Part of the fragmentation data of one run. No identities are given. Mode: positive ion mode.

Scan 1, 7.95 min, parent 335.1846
(335.1835,9999); (317.1743,4919); (299.1635,3125); (95.0854,2986); (159.1168,2900);
(107.0854,2898); (271.1687,2873); (243.1376,2827); (119.0854,2773); (133.1009,2705)

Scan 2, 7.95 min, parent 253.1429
(235.1323,9999); (253.1417,9901); (193.1221,9828); (175.1115,9057); (135.0801,8153);
(99.0439,7568); (207.1375,7563); (221.1167,6606); (151.0753,5878); (133.1010,5844)

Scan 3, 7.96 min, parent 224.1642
(224.1642,9999); (206.1536,6669); (164.1067,2054); (178.1222,427); (152.1067,363);
(163.0989,335); (150.0910,263)

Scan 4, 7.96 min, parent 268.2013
(186.1598,9999); (83.0491,4204); (142.0973,4194); (268.2016,1670)

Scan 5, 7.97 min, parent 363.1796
(363.1778,9999); (345.1689,5170); (299.1630,2925); (317.1737,2600); (285.1479,2514);
(119.0854,2411); (327.1580,2231); (159.1165,2167); (303.1584,2098); (107.0854,2042)

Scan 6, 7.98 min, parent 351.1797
(351.1792,9999); (333.1686,8900); (235.1324,4914); (273.1484,4807); (333.2054,4467);
(95.0853,4431); (145.1008,4287); (107.0855,4253); (119.0854,4221); (121.1011,4082)

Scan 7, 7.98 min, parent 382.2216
(347.1850,9999); (365.1962,5356); (301.1786,2971); (319.1894,2217); (273.1843,2088);
(291.1945,1921); (89.0596,1517); (83.0491,1501); (347.2767,1390); (329.1737,1316)

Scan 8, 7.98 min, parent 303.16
(303.1579,9999); (285.1478,3088); (243.1369,2976); (257.1532,2622); (183.1166,2026);
(261.1477,1809); (197.1322,1798); (169.1007,1743); (225.1275,1714); (285.1835,1688)

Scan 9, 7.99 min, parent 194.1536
(194.1537,9999); (135.0438,1456); (107.0489,148); (166.1583,65); (153.1272,65);
(149.0596,61); (83.0855,57); (148.0837,56); (112.0753,54); (96.0443,53)

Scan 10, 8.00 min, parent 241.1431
(121.1010,9999); (135.1166,9950); (241.1425,6122); (163.1115,5834); (205.1221,5595);
(181.1220,4563); (223.1325,4255); (125.0960,3674); (107.0854,3444); (177.1272,2744)

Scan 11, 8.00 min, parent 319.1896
(319.1901,9999); (301.1790,6591); (157.1008,3698); (301.1427,3685); (273.1830,3650);
(171.1162,3322); (199.1110,3282); (159.1166,3232); (119.0853,3205); (161.0961,3016)

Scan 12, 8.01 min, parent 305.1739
(305.1736,9999); (287.1633,5165); (259.1690,2876); (135.1167,2722); (107.0852,2297);
(245.1528,2297); (109.0646,2226); (119.0854,2137); (269.1529,2106); (157.1010,2068)

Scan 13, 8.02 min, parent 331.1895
(331.1888,9999); (313.1789,2583); (171.1166,1222); (285.1844,1216); (109.0649,1213);
(203.1060,1202); (313.1429,1188); (119.0854,1138); (285.1481,1136); (157.1010,1065)

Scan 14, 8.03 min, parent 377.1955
(377.1937,9999); (81.0698,5185); (359.1852,3559); (345.1687,2666); (107.0852,2644);
(299.1632,2595); (145.1007,2563); (157.1007,2489); (105.0696,2420); (93.0697,2318)

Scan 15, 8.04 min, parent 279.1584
(279.1580,9999); (261.1482,5590); (219.1374,3537); (233.1531,3398); (201.1272,3017);
(159.1167,2885); (205.1221,2859); (145.1009,2580); (173.1324,2473); (187.1113,2466)

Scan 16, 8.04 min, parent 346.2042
(176.0737,9999); (194.0842,6493); (346.2043,4421); (298.2004,3896); (110.0599,3103);
(158.0632,2946); (328.1933,1959); (128.0704,1932); (159.0471,778); (135.1165,510)

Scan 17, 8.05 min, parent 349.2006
(349.2003,9999); (331.1898,6025); (107.0855,3581); (151.0751,3215); (317.1741,3183);
(313.1786,3066); (331.1526,2893); (285.1840,2854); (159.1167,2805); (145.1011,2724)

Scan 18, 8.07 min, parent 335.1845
(335.1835,9999); (317.1742,6552); (271.1686,3972); (107.0852,3479); (299.1632,3313);
(145.1012,3200); (303.1581,3164); (159.1169,3100); (119.0854,2954); (289.1793,2895)

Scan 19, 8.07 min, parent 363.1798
(363.1777,9999); (345.1688,5297); (299.1636,3176); (285.1479,2988); (327.1584,2839);
(157.1009,2500); (345.2057,2398); (119.0854,2307); (303.1583,2241); (95.0488,2231)

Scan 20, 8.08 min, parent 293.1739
(293.1736,9999); (275.1636,6933); (233.1535,4990); (159.1163,4970); (187.1117,4897);
(119.0854,4865); (131.0854,4846); (233.1165,4816); (145.1010,4782); (215.1423,4689)

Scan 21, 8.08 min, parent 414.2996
(414.3005,9999); (96.0807,9931); (396.2895,1612); (98.0965,717); (320.2579,698);
(93.0699,647); (109.0648,629); (95.0490,621); (365.1585,550); (107.0856,511)

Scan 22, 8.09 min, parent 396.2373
(83.0491,9999); (165.0908,3881); (179.1427,2793); (95.0853,2178); (95.0490,1907);
(107.0854,1893); (347.1477,1789); (123.0803,1642); (121.1009,1620); (396.2375,1542)

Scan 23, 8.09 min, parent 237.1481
(205.1220,9999); (177.1271,9286); (237.1479,1650); (121.0645,1628); (163.1115,944);
(159.1164,918); (177.0925,696); (219.1375,696); (109.1010,662); (107.0853,649)

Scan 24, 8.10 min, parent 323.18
(305.1737,9999); (323.1846,8715); (101.0595,5707); (287.1637,5620); (255.2142,5288);
(203.1062,4990); (259.1683,4748); (133.1010,4665); (189.0906,4616); (185.1324,4521)

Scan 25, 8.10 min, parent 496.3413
(182.1537,9999); (496.3420,9506); (195.1615,1217); (222.1848,1069); (478.3306,874);
(369.3024,756); (354.2784,615); (208.1698,602); (180.1376,576); (154.1226,556)

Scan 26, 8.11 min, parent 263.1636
(263.1636,9999); (245.1524,3237); (203.1060,2344); (161.0960,2068); (245.1166,1992);
(157.1009,1861); (203.1431,1739); (147.0802,1625); (119.0853,1623); (189.0906,1557)

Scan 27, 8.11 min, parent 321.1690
(321.1683,9999); (303.1583,4768); (257.1534,3337); (303.2415,3222); (243.1377,3027);
(275.1634,3000); (261.1480,2995); (145.1008,2634); (133.1010,2433); (105.0698,2408)

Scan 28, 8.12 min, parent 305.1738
(305.1736,9999); (287.1635,6821); (201.1268,3308); (259.1687,3154); (185.1321,3137);
(203.1425,3086); (245.1525,2966); (157.1011,2807); (109.0646,2780); (119.0853,2622)

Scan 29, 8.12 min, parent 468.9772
(468.9772,9999); (174.0673,2771); (169.0129,1355); (175.0752,893); (101.0596,378);
(186.0157,282); (326.9509,257); (168.0051,250); (300.9711,173); (146.0721,140)

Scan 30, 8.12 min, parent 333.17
(333.1690,9999); (315.1583,4528); (315.1950,3340); (287.1637,3195); (273.1484,2441);
(157.1011,2160); (301.1444,2092); (145.1013,1998); (107.0854,1994); (269.1532,1944)

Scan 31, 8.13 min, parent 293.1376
(261.1116,9999); (293.1371,9608); (233.1167,8197); (215.1063,8022); (243.1009,7934);
(275.1636,6777); (187.1116,5698); (173.0958,5556); (159.1167,5483); (145.1007,4709)

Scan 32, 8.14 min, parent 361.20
(361.2019,9999); (343.1894,4647); (145.1011,2520); (119.0852,2349); (283.1683,2338);
(269.1526,2302); (157.1009,2297); (255.1377,2268); (133.1009,2203); (107.0852,2153)

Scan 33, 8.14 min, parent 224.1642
(224.1642,9999); (206.1536,7494); (164.1066,2474); (138.0911,578); (178.1223,540);
(152.1067,440); (163.0989,408); (150.0908,312); (110.0598,258)

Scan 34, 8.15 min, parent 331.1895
(331.1888,9999); (313.1788,3659); (285.1840,1716); (295.1682,1539); (313.1421,1396);
(271.1689,1362); (225.1272,1333); (157.1011,1283); (133.1008,1267); (93.0696,1242)

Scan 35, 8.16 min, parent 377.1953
(377.1941,9999); (359.1842,3506); (345.1685,3086); (313.1787,3039); (145.1007,2219);
(299.1635,2180); (95.0853,2170); (105.0696,2159); (119.0851,2132); (285.1483,2031)

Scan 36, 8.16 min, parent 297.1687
(193.1219,9999); (265.1429,6528); (261.1481,6235); (187.1112,6122); (219.1373,5869);
(111.0803,5815); (205.1215,5776); (247.1321,5585); (279.1585,5253); (171.1017,5214)

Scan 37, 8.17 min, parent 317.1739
(317.1734,9999); (299.1633,5165); (271.1687,3598); (257.1528,2732); (161.0958,2646);
(171.1163,1854); (157.1006,1720); (133.1007,1695); (119.0854,1638); (81.0698,1577)

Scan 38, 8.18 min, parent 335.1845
(335.1836,9999); (317.1743,5478); (257.1536,3381); (299.1631,2846); (107.0854,2685);
(271.1689,2661); (145.1010,2571); (171.1163,2462); (119.0854,2420); (215.1069,2289)

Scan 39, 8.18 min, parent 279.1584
(279.1583,9999); (261.1481,7133); (219.1374,5331); (187.1114,5126); (159.1165,4846);
(233.1532,4746); (247.1324,4631); (201.1266,3847); (145.1012,3818); (147.1165,3711)

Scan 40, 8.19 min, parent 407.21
(407.2065,9999); (107.0853,3989); (389.1920,3647); (81.0699,3642); (95.0854,3562);
(109.0645,3449); (145.1011,3318); (157.1006,3296); (119.0856,3195); (105.0699,3171)

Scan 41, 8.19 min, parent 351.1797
(351.1783,9999); (333.1678,5678); (333.2054,5449); (319.1529,4538); (107.0854,4526);
(287.1633,4206); (145.1010,4189); (109.0646,4157); (273.1483,4118); (119.0854,4096)

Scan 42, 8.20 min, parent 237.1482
(219.1378,9999); (237.1477,9770); (191.1427,9286); (179.1063,5087); (177.0909,4467);
(177.1270,4218); (195.1377,4104); (107.0854,3552); (159.1167,3369); (121.1010,2837)

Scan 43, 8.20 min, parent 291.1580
(291.1574,9999); (273.1482,3894); (245.1529,3305); (171.1164,3174); (273.1840,3105);
(231.1374,2937); (157.1008,2885); (213.1270,2210); (189.1268,2197); (145.1012,2184)

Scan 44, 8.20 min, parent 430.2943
(96.0806,9999); (430.2942,9452); (112.0755,8847); (109.0646,1891); (95.0490,1780);
(93.0697,1589); (107.0854,1271); (81.0335,1164); (119.0853,1076); (121.0647,1074)

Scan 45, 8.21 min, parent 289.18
(289.1790,9999); (271.1688,8744); (229.1580,3772); (151.0751,3137); (229.1222,3037);
(215.1064,2995); (145.1009,2737); (133.1010,2710); (187.1113,2658); (213.1272,2571)

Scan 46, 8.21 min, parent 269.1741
(209.1531,9999); (251.1637,4743); (195.1010,3515); (177.0910,2412); (135.0800,2014);
(107.0852,1893); (191.1060,1857); (149.0956,1847); (165.1272,1694); (209.1174,1658)

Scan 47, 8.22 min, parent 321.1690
(321.1683,9999); (303.1583,5659); (275.1635,4091); (243.1377,3667); (289.1428,3171);
(133.1011,2881); (119.0854,2854); (215.1429,2822); (261.1483,2805); (159.1165,2754)

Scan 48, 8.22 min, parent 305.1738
(305.1737,9999); (287.1636,4626); (245.1530,3110); (259.1684,2778); (157.1007,2290);
(119.0853,2185); (241.1581,2041); (269.1529,2038); (227.1424,1988); (185.1321,1980)

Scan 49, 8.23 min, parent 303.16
(303.1573,9999); (285.1476,3833); (257.1528,3418); (243.1375,2942); (285.1835,2529);
(197.1326,2384); (119.0852,2345); (173.0964,2054); (135.0802,1930); (145.1012,1775)

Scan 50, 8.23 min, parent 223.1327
(163.1115,9999); (107.0853,9896); (223.1318,8256); (181.1218,5522); (125.0958,4953);
(121.1010,3833); (83.0854,3745); (205.1219,3728); (191.1062,3581); (135.1165,3318)

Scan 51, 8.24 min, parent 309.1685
(309.1671,9999); (107.0853,4135); (277.1423,4067); (291.1584,3843); (231.1378,3802);
(217.1223,3538); (97.0646,3209); (133.1011,3020); (119.0854,3019); (121.1012,2968)

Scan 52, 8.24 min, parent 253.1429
(193.1219,9999); (235.1321,8959); (221.1170,8876); (253.1415,8788); (175.1115,7426);
(151.0752,7123); (133.1010,6039); (161.0957,5873); (207.1375,5488); (179.1061,4909)

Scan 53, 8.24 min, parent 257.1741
(257.1743,9999); (95.0854,8871); (81.0699,7929); (147.1166,3166); (85.0647,2851);
(165.1272,2176); (119.0853,1490); (105.0698,1360); (91.0542,1111); (121.1010,1078)

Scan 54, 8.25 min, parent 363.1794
(363.1780,9999); (345.1685,2968); (345.2058,2851); (107.0854,2304); (119.0853,2304);
(109.0647,2136); (327.1579,2077); (271.1690,2057); (331.1525,2052); (243.1380,1924)

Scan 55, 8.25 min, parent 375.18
(375.1773,9999); (357.2087,2448); (357.1672,2163); (339.1946,1816); (107.0854,1711);
(297.1474,1664); (93.0697,1651); (133.1010,1642); (145.1008,1588); (105.0694,1568)

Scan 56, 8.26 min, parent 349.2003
(349.1998,9999); (331.1897,5161); (313.1788,3337); (119.0853,3186); (285.1845,3132);
(107.0854,2878); (105.0697,2824); (145.1013,2717); (157.1011,2668); (151.0754,2580)

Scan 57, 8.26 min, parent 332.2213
(85.0648,9999); (332.2215,8554); (248.1641,6308); (230.1535,1583); (314.2108,759);
(209.0805,659)

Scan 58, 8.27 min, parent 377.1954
(377.1936,9999); (332.2219,3344); (359.1847,3186); (85.0647,3022); (145.1007,2387);
(299.1633,2368); (313.1789,2149); (109.0647,2073); (107.0855,2058); (81.0698,1952)

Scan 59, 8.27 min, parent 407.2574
(407.2547,9999); (145.1009,3195); (157.1008,2614); (95.0852,2602); (95.0489,2430);
(109.0648,2379); (119.0851,2365); (107.0854,2313); (105.0697,2186); (81.0700,2152)

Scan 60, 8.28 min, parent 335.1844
(335.1837,9999); (303.1583,7040); (317.1739,4899); (271.1685,2763); (299.1634,2494);
(257.1536,2445); (133.1009,2369); (289.1788,2261); (317.2108,2178); (107.0854,2146)

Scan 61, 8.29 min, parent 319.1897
(319.1896,9999); (301.1790,6786); (145.1009,3546); (273.1840,3005); (171.1163,2932);
(287.1635,2868); (227.1424,2677); (213.1273,2663); (287.1273,2607); (301.1431,2570)

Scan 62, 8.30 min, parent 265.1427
(265.1426,9999); (205.1219,8983); (233.1164,5424); (247.1321,4443); (187.1117,4265);
(233.0800,4248); (205.0835,4055); (145.1011,4043); (159.1167,3857); (191.1064,3840)

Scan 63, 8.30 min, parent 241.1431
(121.1010,9999); (135.1165,8749); (241.1422,5746); (205.1220,4858); (163.1114,4694);
(223.1324,3784); (125.0958,3608); (107.0853,3105); (181.1218,3005); (177.1271,1972)

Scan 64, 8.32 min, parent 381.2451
(381.2460,9999); (93.0697,1786); (121.1009,1771); (105.0699,1667); (133.1009,1531);
(95.0853,1499); (81.0699,1404); (177.1269,1252); (107.0854,1211); (119.0852,1143)

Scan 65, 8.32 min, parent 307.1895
(307.1889,9999); (289.1790,6415); (229.1220,4438); (247.1320,4382); (145.1007,4133);
(187.1113,4069); (289.1432,3628); (119.0854,3586); (159.1167,3518); (243.1738,3452)

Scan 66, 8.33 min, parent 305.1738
(305.1735,9999); (287.1635,6362); (151.0752,5058); (109.0646,4807); (259.1690,3401);
(245.1527,2417); (157.1009,2405); (227.1424,2190); (269.1529,2142); (171.1162,2106)

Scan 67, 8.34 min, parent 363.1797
(363.1782,9999); (345.1689,3930); (303.1588,2583); (345.2061,2478); (119.0852,2463);
(121.1011,2418); (299.1638,2340); (159.1168,2328); (107.0855,2304); (285.1479,2292)

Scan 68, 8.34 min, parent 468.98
(468.9771,9999); (174.0673,2646); (169.0129,1379); (175.0751,834); (168.0051,272);
(186.0156,230); (326.9502,203); (300.9716,179); (146.0726,149); (327.0486,108)

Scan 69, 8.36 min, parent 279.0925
(279.0930,9999); (261.1484,2365); (219.0567,2337); (219.1375,2087); (247.1330,1647);
(145.1009,1435); (233.1536,1416); (149.0233,1401); (187.1112,1383); (201.1269,1328)

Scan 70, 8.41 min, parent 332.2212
(248.1640,9999); (332.2213,8896); (85.0647,7724); (230.1535,910); (162.1273,681);
(314.2104,648)

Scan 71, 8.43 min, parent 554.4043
(554.4043,9999); (536.3936,2103); (518.3829,1747); (312.2158,1261); (156.1017,1157);
(238.1797,877); (444.3463,835); (462.3572,817); (95.0853,678); (500.3724,601)

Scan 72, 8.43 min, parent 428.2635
(165.0909,9999); (197.1169,5732); (95.0490,2661); (109.0647,2507); (83.0492,2490);
(157.0859,1867); (95.0854,1682); (125.0596,1394); (137.0959,1299); (123.0802,1280)

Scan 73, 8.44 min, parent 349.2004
(349.1999,9999); (331.1891,6664); (313.1789,3901); (285.1841,3879); (107.0854,3601);
(105.0697,3596); (271.1680,3195); (187.1113,3166); (119.0853,3115); (173.0958,3015)

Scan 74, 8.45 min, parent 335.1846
(335.1837,9999); (317.1738,4775); (145.1010,2986); (107.0855,2851); (275.1636,2746);
(317.2109,2734); (271.1688,2719); (119.0852,2661); (299.1633,2636); (257.1532,2500)

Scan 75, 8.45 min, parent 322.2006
(287.1634,9999); (305.1734,3527); (322.2009,1415); (119.0855,819); (187.1113,816);
(227.1430,746); (241.1586,698); (269.1531,632); (259.1687,597); (189.1270,446)

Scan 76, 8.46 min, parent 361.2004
(361.1995,9999); (127.0388,2944); (343.1907,2196); (329.1742,2148); (269.1537,1606);
(283.1684,1362); (107.0854,1345); (119.0854,1278); (121.1011,1238); (109.0648,1152)

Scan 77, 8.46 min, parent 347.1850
(347.1834,9999); (329.1743,3635); (297.1209,2350); (283.1687,2213); (315.1958,2195);
(301.1793,2169); (287.1634,2112); (311.1638,1916); (269.1534,1776); (145.1008,1750)

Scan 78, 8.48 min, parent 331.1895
(331.1891,9999); (313.1792,4980); (285.1844,2910); (271.1686,2595); (145.1007,2026);
(149.0958,1889); (107.0855,1871); (183.1160,1863); (119.0856,1835); (313.1422,1832)

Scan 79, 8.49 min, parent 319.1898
(319.1895,9999); (301.1789,5356); (145.1009,2854); (259.1692,2754); (121.1010,2583);
(157.1006,2541); (287.1637,2470); (171.1166,2405); (273.1833,2301); (283.1687,2240)

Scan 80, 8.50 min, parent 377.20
(345.1693,9999); (359.1840,9818); (299.1633,9100); (93.0697,7287); (105.0700,7188);
(145.1013,7134); (171.1168,6970); (107.0854,6908); (109.0648,6829); (135.0802,6652)

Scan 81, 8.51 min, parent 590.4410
(590.4437,9999); (274.2007,4907); (554.4193,3156); (200.1645,3149); (572.4305,1581);
(121.1010,1537); (95.0854,1501); (230.1753,1357); (81.0701,1356); (107.0856,1132)

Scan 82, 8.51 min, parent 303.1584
(303.1579,9999); (285.1479,2905); (257.1537,2053); (243.1372,1747); (285.1841,1505);
(225.1272,1405); (157.1010,1339); (173.0964,1286); (145.1009,1261); (119.0853,1257)

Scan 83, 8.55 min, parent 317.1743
(317.1735,9999); (299.1635,4592); (271.1689,2749); (257.1531,2303); (133.1011,1969);
(107.0852,1891); (119.0853,1830); (145.1010,1681); (299.1993,1629); (171.1169,1592)

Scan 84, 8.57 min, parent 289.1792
(151.0752,9999); (289.1792,6127); (271.1691,3178); (109.0646,1568); (271.1331,1395);
(229.1222,1365); (213.1275,1328); (229.1590,1277); (231.1379,1273); (187.1115,1055)

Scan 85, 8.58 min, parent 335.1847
(335.1837,9999); (317.1744,5673); (303.1581,4038); (107.0854,3486); (187.1116,3427);
(299.1633,3371); (105.0697,3364); (109.1012,3264); (257.1538,3183); (145.1013,3174)

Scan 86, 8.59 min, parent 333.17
(333.1678,9999); (315.1954,4797); (315.1583,3337); (301.1431,2793); (171.1171,2756);
(159.1166,2710); (107.0854,2646); (255.1378,2588); (273.1486,2563); (119.0854,2400)

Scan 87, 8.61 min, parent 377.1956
(377.1942,9999); (359.1849,3086); (299.1630,2793); (327.1591,2624); (93.0697,2505);
(109.0646,2470); (331.1888,2462); (345.1690,2380); (107.0854,2365); (145.1014,2160)

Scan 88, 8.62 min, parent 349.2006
(349.2000,9999); (331.1893,6274); (313.1790,4375); (113.0596,3874); (317.1743,3628);
(119.0855,3415); (157.1010,3393); (285.1840,3259); (145.1009,3095); (159.1169,3054)

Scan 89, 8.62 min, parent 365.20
(365.1961,9999); (95.0491,7123); (347.1859,5469); (109.0647,5215); (119.0854,4832);
(165.0907,4379); (329.1740,4376); (333.1690,4257); (123.0803,4103); (81.0699,4077)

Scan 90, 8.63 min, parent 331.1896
(331.1874,9999); (313.1787,1554); (285.1836,789); (271.1689,754); (95.0855,589);
(157.1006,576); (183.1167,528); (95.0490,525); (229.1329,515); (239.1432,511)

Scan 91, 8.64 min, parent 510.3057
(492.2943,9999); (474.2843,7533); (121.0646,5273); (510.3023,5172); (93.0698,3877);
(456.2742,3737); (135.0802,3471); (107.0854,3014); (438.2638,2623); (153.0908,2578)

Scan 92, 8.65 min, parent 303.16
(303.1574,9999); (285.1483,3906); (285.1842,2639); (243.1356,2607); (257.1531,2270);
(145.1012,2090); (294.1938,1915); (157.1008,1802); (107.0852,1797); (197.1323,1758)

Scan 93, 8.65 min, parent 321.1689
(321.1677,9999); (303.1584,3689); (119.0854,2973); (303.1945,2697); (289.1426,2614);
(243.1383,2597); (275.1640,2593); (261.1482,2477); (133.1009,2403); (107.0854,2152)

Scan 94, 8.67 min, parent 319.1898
(319.1891,9999); (301.1785,5463); (107.0854,3425); (119.0853,3181); (287.1637,3149);
(131.0855,3064); (91.0541,3029); (273.1844,2949); (93.0698,2900); (145.1009,2834)

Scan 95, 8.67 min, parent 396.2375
(83.0491,9999); (165.0907,8700); (95.0490,5400); (179.1428,3664); (95.0854,3618);
(139.1115,3249); (121.1010,3012); (378.2273,2661); (107.0854,2142); (347.1849,2030)

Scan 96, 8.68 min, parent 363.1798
(363.1773,9999); (83.0491,3427); (107.0854,3059); (345.1704,2614); (133.1009,2602);
(345.2047,2433); (285.1477,2414); (123.0796,2345); (173.1322,2248); (119.0855,2185)

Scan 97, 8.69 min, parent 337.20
(97.0282,9999); (337.1997,9452); (193.1220,7221); (151.0752,5454); (305.1735,4289);
(107.0853,3769); (319.1897,3208); (133.1009,2827); (137.0595,2719); (121.1007,2495)

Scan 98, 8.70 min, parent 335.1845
(335.1836,9999); (317.1740,5224); (303.1586,4689); (107.0854,3130); (119.0853,2978);
(171.1165,2676); (159.1167,2663); (215.1428,2654); (257.1535,2595); (109.1011,2558)

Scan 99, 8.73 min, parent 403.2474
(95.0854,9999); (133.1010,9094); (107.0852,5786); (109.0649,5474); (137.0960,5461);
(403.2500,5311); (149.0959,5224); (109.1011,5114); (119.0854,4591); (169.0857,4582)

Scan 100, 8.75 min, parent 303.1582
(303.1577,9999); (245.1166,3506); (285.1479,2561); (243.1378,2519); (285.1843,2297);
(157.1011,1922); (257.1533,1902); (197.1321,1611); (119.0856,1565); (173.0958,1431)
